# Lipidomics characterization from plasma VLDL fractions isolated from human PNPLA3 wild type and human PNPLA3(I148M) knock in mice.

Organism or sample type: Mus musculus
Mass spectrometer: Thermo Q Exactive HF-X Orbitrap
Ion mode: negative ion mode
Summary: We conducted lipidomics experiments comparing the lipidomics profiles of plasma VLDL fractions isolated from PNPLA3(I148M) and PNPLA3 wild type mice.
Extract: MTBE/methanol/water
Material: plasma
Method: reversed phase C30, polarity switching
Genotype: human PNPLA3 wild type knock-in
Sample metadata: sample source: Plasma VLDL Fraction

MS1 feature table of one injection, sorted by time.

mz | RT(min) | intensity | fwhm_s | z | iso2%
432.8661 | 1.05 | 5.2e4 | 6 | - | -
510.8831 | 1.07 | 1.4e5 | 12 | - | -
298.1300 | 1.07 | 1.3e5 | 11 | - | -
578.8699 | 1.07 | 6.2e4 | 10 | - | -
512.8811 | 1.07 | 5.7e4 | 9 | - | -
259.0977 | 1.07 | 5.3e4 | 8 | - | -
490.8783 | 1.07 | 4.9e4 | 12 | - | -
246.9059 | 1.08 | 2.4e5 | 13 | - | -
244.9083 | 1.08 | 2.1e5 | 13 | - | -
492.8746 | 1.08 | 1.3e5 | 13 | - | -
498.8660 | 1.08 | 6.8e4 | 12 | - | -
442.8951 | 1.08 | 5.4e4 | 9 | - | -
284.1141 | 1.10 | 1.7e5 | 8 | - | -
544.8464 | 1.10 | 8.1e4 | 19 | - | -
526.8356 | 1.10 | 7.0e4 | 17 | - | -
227.0927 | 1.10 | 6.7e4 | 11 | - | -
273.1348 | 1.10 | 6.3e4 | 10 | - | -
301.1300 | 1.10 | 6.3e4 | 11 | - | -
229.0374 | 1.10 | 5.2e4 | 4 | - | -
248.9449 | 1.11 | 1.6e5 | 12 | - | -
239.0925 | 1.11 | 1.5e5 | 11 | - | -
540.8557 | 1.11 | 1.1e5 | 20 | - | -
466.9451 | 1.11 | 7.9e4 | 13 | - | -
452.9235 | 1.11 | 6.0e4 | 13 | - | -
245.9892 | 1.11 | 5.7e4 | 8 | - | -
490.8589 | 1.11 | 4.9e4 | 13 | - | -
514.9217 | 1.11 | 4.9e4 | 37 | - | -
654.8261 | 1.11 | 4.9e4 | 9 | - | -
335.1291 | 1.13 | 6.2e4 | 11 | - | -
343.9955 | 1.13 | 5.3e4 | 9 | - | -
225.0074 | 1.13 | 5.1e4 | 5 | - | -
226.8009 | 1.14 | 8.6e4 | 18 | - | -
257.0825 | 1.14 | 5.4e4 | 7 | - | -
249.0060 | 1.15 | 1.6e5 | 12 | - | -
588.9002 | 1.15 | 1.2e5 | 18 | - | -
265.0716 | 1.15 | 1.1e5 | 26 | - | -
257.1397 | 1.15 | 9.8e4 | 12 | - | -
384.9359 | 1.15 | 9.1e4 | 17 | - | -
556.8710 | 1.15 | 6.0e4 | 9 | - | -
624.8594 | 1.15 | 5.8e4 | 8 | - | -
534.9321 | 1.15 | 5.8e4 | 10 | - | -
211.1337 | 1.15 | 5.3e4 | 12 | - | -
411.1608 | 1.17 | 2.2e5 | 13 | 1 | -
269.1401 | 1.17 | 1.0e5 | 13 | - | -
212.9790 | 1.17 | 6.7e4 | 18 | - | -
550.9451 | 1.17 | 6.4e4 | 17 | - | -
249.2142 | 1.17 | 6.0e4 | 8 | - | -
252.0127 | 1.17 | 6.0e4 | 10 | - | -
229.0874 | 1.17 | 5.1e4 | 11 | - | -
243.1797 | 1.18 | 7.6e4 | 11 | - | -
238.0723 | 1.18 | 5.5e4 | 6 | - | -
251.0914 | 1.18 | 4.9e4 | 9 | - | -
447.1350 | 1.20 | 2.2e5 | 10 | 1 | -
517.2025 | 1.20 | 9.7e4 | 13 | - | -
228.1604 | 1.20 | 9.0e4 | 9 | - | -
351.1244 | 1.20 | 7.8e4 | 8 | - | -
313.1661 | 1.20 | 7.1e4 | 6 | - | -
271.1554 | 1.20 | 6.5e4 | 10 | - | -
419.1118 | 1.20 | 5.3e4 | 11 | - | -
255.1244 | 1.20 | 5.2e4 | 5 | - | -
333.1139 | 1.21 | 1.3e5 | 12 | - | -
540.9238 | 1.21 | 4.9e4 | 19 | - | -
456.8982 | 1.23 | 5.6e4 | 23 | - | -
227.1290 | 1.23 | 5.1e4 | 7 | - | -
258.1352 | 1.24 | 8.8e4 | 9 | - | -
221.0820 | 1.24 | 6.5e4 | 20 | - | -
237.0759 | 1.24 | 6.0e4 | 14 | - | -
331.9736 | 1.24 | 5.1e4 | 10 | - | -
248.9495 | 1.27 | 1.4e5 | 15 | - | -
224.8034 | 1.27 | 1.3e5 | 98 | - | -
295.1555 | 1.27 | 1.1e5 | 9 | - | -
324.9687 | 1.27 | 6.8e4 | 8 | - | -
227.0282 | 1.27 | 5.3e4 | 63 | - | -
201.1130 | 1.29 | 1.6e5 | 9 | - | -
213.0556 | 1.29 | 1.2e5 | 15 | - | -
322.9710 | 1.29 | 1.1e5 | 6 | - | -
458.8951 | 1.29 | 6.6e4 | 57 | - | -
209.1543 | 1.30 | 1.4e5 | 11 | - | -
248.9406 | 1.33 | 1.8e5 | 7 | - | -
249.0020 | 1.33 | 1.6e5 | 6 | - | -
333.0773 | 1.36 | 1.1e5 | 6 | - | -
343.9954 | 1.36 | 6.9e4 | 10 | - | -
215.1284 | 1.36 | 5.7e4 | 24 | - | -
267.1607 | 1.38 | 6.7e4 | 6 | - | -
248.7301 | 1.39 | 7.0e4 | 24 | - | -
550.9450 | 1.41 | 5.0e4 | 10 | - | -
248.9447 | 1.42 | 1.6e5 | 7 | - | -
236.1056 | 1.42 | 1.2e5 | 11 | - | -
221.1544 | 1.42 | 8.5e4 | 9 | - | -
238.1294 | 1.42 | 7.7e4 | 12 | - | -
215.0510 | 1.42 | 5.9e4 | 6 | - | -
304.9143 | 1.42 | 4.9e4 | 11 | - | -
225.7956 | 1.44 | 1.5e5 | 56 | - | -
212.9790 | 1.44 | 5.9e4 | 15 | - | -
221.8006 | 1.45 | 2.2e5 | 85 | - | -
242.0827 | 1.45 | 1.4e5 | 7 | - | -
317.0824 | 1.45 | 1.2e5 | 7 | - | -
282.0984 | 1.45 | 6.8e4 | 7 | - | -
455.1144 | 1.45 | 6.6e4 | 4 | - | -
552.9427 | 1.45 | 6.4e4 | 54 | - | -
